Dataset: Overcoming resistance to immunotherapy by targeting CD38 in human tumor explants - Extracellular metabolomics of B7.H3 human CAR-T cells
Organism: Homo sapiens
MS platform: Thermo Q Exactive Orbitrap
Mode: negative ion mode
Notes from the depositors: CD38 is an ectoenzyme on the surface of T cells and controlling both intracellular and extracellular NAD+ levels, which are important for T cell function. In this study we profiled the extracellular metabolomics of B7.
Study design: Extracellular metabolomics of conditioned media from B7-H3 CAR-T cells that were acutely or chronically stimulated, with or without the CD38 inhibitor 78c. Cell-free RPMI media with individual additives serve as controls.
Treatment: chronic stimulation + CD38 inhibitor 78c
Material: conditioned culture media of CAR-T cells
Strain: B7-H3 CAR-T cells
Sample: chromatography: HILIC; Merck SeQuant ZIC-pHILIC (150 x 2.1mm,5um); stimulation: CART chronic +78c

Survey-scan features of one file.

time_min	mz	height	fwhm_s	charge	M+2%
8.63	144.006	2.7e6	16	-	-
8.63	282.033	2.4e6	18	-	-
8.63	189.051	1.6e6	12	-	-
8.65	180.990	2.6e6	10	1	37
8.66	98.967	8.8e6	5	-	-
8.72	71.014	1.6e6	6	-	-
8.74	128.035	5.7e7	11	1	1
8.74	89.024	2.4e7	7	-	-
8.74	129.019	2.3e7	10	1	-
8.74	92.928	4.1e6	18	-	-
8.74	318.010	3.4e6	17	-	-
8.74	197.022	1.6e6	16	-	-
8.76	215.032	6.5e8	10	1	34
8.76	96.970	2.7e7	20	-	-
8.76	379.068	1.4e7	9	1	3
8.76	191.019	1.1e7	10	1	-
8.76	98.967	1.0e7	8	-	-
8.76	308.098	9.5e6	8	1	-
8.76	174.040	4.7e6	9	1	-
8.76	105.019	3.5e6	14	-	-
8.76	378.072	3.2e6	9	-	-
8.76	219.050	2.8e6	21	1	-
8.76	117.019	1.8e6	13	-	-
8.76	507.055	1.8e6	17	1	25
8.78	113.024	6.3e6	7	-	-
8.78	403.081	2.4e6	9	1	34
8.78	99.008	1.7e6	23	-	-
8.80	161.045	9.6e6	6	-	-
8.80	226.996	5.2e6	8	1	42
8.80	134.894	1.6e6	11	-	-
8.82	367.105	8.6e7	11	1	-
8.82	366.108	2.2e7	11	-	-
8.82	118.051	2.0e7	10	1	-
8.82	161.009	4.2e6	34	-	-
8.82	82.954	2.6e6	8	-	-
8.84	154.062	5.0e7	11	1	1
8.84	555.154	2.6e6	10	-	-
8.84	323.078	2.4e6	11	1	-
8.84	242.079	2.3e6	11	-	-
8.86	71.014	5.9e6	7	-	-
8.86	163.073	4.0e6	10	-	-
8.86	292.072	2.4e6	10	-	-
8.86	197.807	1.7e6	8	-	-
8.88	89.024	3.1e7	8	-	-
8.88	231.062	2.2e6	14	-	-
8.89	119.035	4.1e6	13	-	-
8.89	367.069	1.9e6	18	-	-
8.91	88.040	6.7e6	5	-	-
8.91	87.008	4.8e6	21	1	-
8.91	171.006	2.6e6	9	-	-
8.93	195.050	5.0e6	10	1	-
8.93	165.032	2.0e6	6	-	-
8.93	318.095	1.8e6	9	-	-
8.93	294.082	1.6e6	11	-	-
8.95	130.051	3.3e7	13	1	1
8.95	71.014	8.3e6	6	-	-
8.95	369.084	1.8e6	6	-	-
8.97	353.089	2.2e8	11	1	3
8.97	339.073	1.1e8	7	1	3
8.97	352.093	5.5e7	11	-	-
8.97	338.077	2.9e7	7	-	-
8.97	131.035	4.9e6	10	-	-
8.97	337.058	2.0e6	10	-	-
8.97	527.122	1.7e6	7	1	-
8.97	365.052	1.7e6	11	-	-
8.99	165.040	3.2e8	11	1	-
8.99	89.024	3.6e7	6	-	-
8.99	269.013	4.6e6	11	-	-
9.01	88.040	1.2e7	10	1	-
9.01	533.152	6.0e6	11	1	-
9.01	541.137	4.0e6	14	1	-
9.01	449.077	2.7e6	10	1	-
9.01	540.141	2.2e6	13	-	-
9.05	119.035	6.5e6	9	-	-
9.05	310.114	4.9e6	13	1	-
9.05	83.014	1.6e6	13	-	-
9.09	89.024	4.2e7	7	1	1
9.10	161.045	4.4e7	18	1	1
9.10	179.056	3.3e7	14	1	2
9.10	113.024	3.1e7	20	1	1
9.10	101.024	2.3e7	22	1	1
9.10	71.014	1.4e7	14	1	-
9.10	295.042	1.1e7	14	1	8
9.10	143.035	1.1e7	24	1	-
9.10	131.035	9.0e6	11	1	-
9.10	359.119	7.7e6	10	1	-
9.10	85.029	4.8e6	17	-	-
9.10	149.045	2.4e6	20	-	-
9.10	293.009	1.9e6	14	1	39
9.10	95.014	1.7e6	20	-	-
9.12	547.167	2.0e7	10	1	6
9.12	546.171	5.3e6	10	-	-
9.16	367.105	1.2e8	13	1	3
9.16	366.109	3.1e7	13	-	-
9.16	125.024	4.8e6	30	-	-
9.18	445.082	2.4e6	11	1	-
9.20	555.154	4.8e6	9	1	7
9.20	361.007	3.6e6	14	1	5
9.20	554.158	2.1e6	10	-	-
9.22	325.125	3.0e7	9	1	3
